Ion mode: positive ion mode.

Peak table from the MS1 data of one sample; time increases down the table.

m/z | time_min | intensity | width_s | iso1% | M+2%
555.607 | 15.94 | 4.4e1 | 3 | - | -
721.587 | 15.94 | 2.6e1 | 3 | - | -
393.282 | 15.94 | 1.8e1 | 6 | - | -
141.964 | 15.95 | 8.9e1 | 13 | - | -
158.957 | 15.95 | 3.4e1 | 4 | - | -
111.523 | 15.96 | 8.1e1 | 10 | - | -
226.951 | 15.96 | 7.8e1 | 16 | - | -
186.983 | 15.96 | 7.0e1 | 2 | - | -
614.565 | 15.97 | 8.2e1 | 5 | - | -
639.614 | 15.97 | 7.1e1 | 4 | - | -
145.956 | 15.97 | 3.2e1 | 5 | - | -
284.287 | 15.98 | 7.6e1 | 3 | - | -
661.628 | 15.98 | 5.9e1 | 4 | - | -
511.493 | 15.98 | 4.8e1 | 4 | - | -
689.676 | 15.99 | 3.9e1 | 4 | - | -
113.014 | 15.99 | 2.9e1 | 8 | - | -
575.518 | 16.00 | 7.1e1 | 3 | - | -
482.467 | 16.00 | 7.0e1 | 6 | - | -
521.476 | 16.00 | 4.3e1 | 6 | - | -
599.476 | 16.00 | 2.8e1 | 6 | - | -
701.675 | 16.01 | 3.1e1 | 4 | - | -
736.780 | 16.02 | 2.2e1 | 4 | - | -
542.539 | 16.02 | 7.7e1 | 3 | - | -
561.488 | 16.02 | 5.5e1 | 3 | - | -
541.545 | 16.02 | 5.0e1 | 7 | - | -
140.997 | 16.03 | 4.3e1 | 10 | - | -
496.481 | 16.04 | 9.0e1 | 7 | - | -
649.617 | 16.04 | 7.0e1 | 7 | - | -
518.471 | 16.04 | 5.5e1 | 6 | - | -
598.486 | 16.04 | 3.1e1 | 5 | - | -
656.612 | 16.05 | 8.3e1 | 8 | - | -
629.572 | 16.05 | 5.4e1 | 2 | - | -
635.622 | 16.06 | 7.9e1 | 4 | - | -
674.670 | 16.07 | 8.7e1 | 4 | - | -
535.502 | 16.07 | 7.0e1 | 8 | - | -
702.785 | 16.07 | 3.8e1 | 3 | - | -
717.677 | 16.07 | 3.6e1 | 6 | - | -
572.520 | 16.08 | 8.3e1 | 5 | - | -
614.564 | 16.08 | 8.0e1 | 5 | - | -
556.563 | 16.08 | 7.7e1 | 8 | - | -
631.595 | 16.08 | 6.7e1 | 5 | - | -
111.517 | 16.08 | 5.6e1 | 5 | - | -
545.484 | 16.08 | 4.3e1 | 4 | - | -
731.725 | 16.08 | 2.8e1 | 6 | - | -
652.653 | 16.09 | 9.0e1 | 3 | - | -
705.707 | 16.09 | 4.2e1 | 4 | - | -
407.310 | 16.09 | 3.0e1 | 5 | - | -
633.611 | 16.10 | 8.7e1 | 3 | - | -
482.461 | 16.10 | 5.8e1 | 3 | - | -
679.674 | 16.10 | 4.6e1 | 6 | - | -
693.672 | 16.10 | 3.2e1 | 8 | - | -
471.321 | 16.10 | 2.5e1 | 4 | - | -
617.577 | 16.11 | 7.6e1 | 4 | - | -
612.632 | 16.11 | 6.5e1 | 4 | - | -
687.652 | 16.11 | 5.2e1 | 6 | - | -
110.017 | 16.11 | 5.0e1 | 4 | - | -
528.553 | 16.11 | 4.3e1 | 4 | - | -
129.988 | 16.11 | 2.7e1 | 5 | - | -
672.642 | 16.13 | 8.9e1 | 18 | - | -
513.504 | 16.13 | 5.1e1 | 5 | - | -
579.554 | 16.13 | 8.6e1 | 6 | - | -
671.634 | 16.13 | 5.0e1 | 5 | - | -
657.602 | 16.13 | 4.5e1 | 7 | - | -
598.490 | 16.13 | 3.6e1 | 4 | - | -
519.452 | 16.13 | 3.1e1 | 6 | - | -
103.957 | 16.13 | 2.8e1 | 26 | - | -
129.983 | 16.13 | 1.8e1 | 5 | - | -
625.592 | 16.14 | 5.8e1 | 4 | - | -
336.317 | 16.15 | 6.0e1 | 5 | - | -
509.479 | 16.15 | 5.0e1 | 5 | - | -
703.680 | 16.15 | 4.1e1 | 6 | - | -
658.609 | 16.16 | 8.8e1 | 3 | - | -
645.600 | 16.16 | 5.0e1 | 4 | - | -
551.529 | 16.17 | 7.5e1 | 4 | - | -
569.633 | 16.17 | 3.7e1 | 3 | - | -
397.288 | 16.17 | 3.0e1 | 4 | - | -
142.988 | 16.17 | 1.7e1 | 5 | - | -
609.596 | 16.18 | 8.9e1 | 5 | - | -
665.641 | 16.18 | 7.1e1 | 5 | - | -
698.704 | 16.18 | 3.6e1 | 3 | - | -
483.437 | 16.18 | 2.4e1 | 5 | - | -
551.518 | 16.18 | 7.9e1 | 5 | - | -
600.539 | 16.18 | 7.8e1 | 5 | - | -
675.667 | 16.18 | 5.7e1 | 4 | - | -
728.685 | 16.18 | 3.7e1 | 8 | - | -
708.739 | 16.19 | 3.9e1 | 8 | - | -
112.516 | 16.19 | 2.4e1 | 4 | - | -
649.648 | 16.20 | 7.0e1 | 4 | - | -
520.485 | 16.20 | 7.0e1 | 5 | - | -
715.697 | 16.20 | 3.6e1 | 3 | - | -
587.521 | 16.21 | 5.6e1 | 8 | - | -
687.628 | 16.21 | 3.3e1 | 5 | - | -
158.966 | 16.22 | 6.4e1 | 15 | - | -
744.667 | 16.22 | 2.7e1 | 4 | - | -
617.554 | 16.23 | 6.4e1 | 5 | - | -
482.460 | 16.23 | 6.1e1 | 5 | - | -
546.489 | 16.24 | 8.5e1 | 4 | - | -
526.513 | 16.24 | 7.9e1 | 4 | - | -
496.473 | 16.24 | 7.4e1 | 3 | - | -
506.463 | 16.24 | 5.5e1 | 3 | - | -
